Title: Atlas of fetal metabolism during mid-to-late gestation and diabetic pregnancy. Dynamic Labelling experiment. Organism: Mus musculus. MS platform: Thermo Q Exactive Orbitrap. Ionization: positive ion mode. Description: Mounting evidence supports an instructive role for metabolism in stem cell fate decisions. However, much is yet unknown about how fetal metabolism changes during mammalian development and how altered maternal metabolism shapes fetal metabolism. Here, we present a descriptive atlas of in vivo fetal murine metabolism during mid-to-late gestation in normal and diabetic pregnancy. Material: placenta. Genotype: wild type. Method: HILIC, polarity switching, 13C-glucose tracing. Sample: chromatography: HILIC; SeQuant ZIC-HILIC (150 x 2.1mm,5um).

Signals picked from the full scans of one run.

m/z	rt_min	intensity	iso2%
112.1082	8.42	2.6e4	-
161.0958	8.42	1.8e4	-
328.1245	8.42	1.5e4	-
176.9614	8.42	1.3e4	-
172.0965	8.42	1.1e4	-
173.0208	8.48	1.1e5	-
560.0777	8.48	9.1e4	-
214.0140	8.48	4.9e4	-
128.9535	8.48	4.3e4	-
582.0597	8.48	2.5e4	-
180.0868	8.48	2.1e4	-
188.0552	8.48	1.5e4	-
230.0952	8.48	9.8e3	-
226.1069	8.48	9.4e3	-
102.0285	8.48	9.3e3	-
259.1125	8.48	8.2e3	-
533.0774	8.54	7.5e4	-
264.0389	8.54	5.0e4	-
378.0700	8.54	4.7e4	-
549.0802	8.54	4.3e4	-
445.1639	8.54	4.2e4	-
377.1448	8.54	3.0e4	-
245.0607	8.54	3.0e4	-
100.0219	8.54	2.6e4	-
252.0480	8.54	2.0e4	-
227.2228	8.54	1.4e4	-
144.9929	8.54	1.3e4	-
100.0397	8.54	1.1e4	-
111.0443	8.54	7.0e3	-
163.0750	8.54	5.9e3	-
325.0422	8.59	6.7e4	-
176.0663	8.59	4.2e4	-
275.1705	8.59	3.9e4	-
97.0286	8.59	3.7e4	-
284.0524	8.59	3.3e4	-
305.1447	8.59	3.2e4	-
770.2781	8.59	2.6e4	-
145.1333	8.59	2.1e4	-
220.1324	8.59	1.9e4	-
84.0449	8.59	1.7e4	-
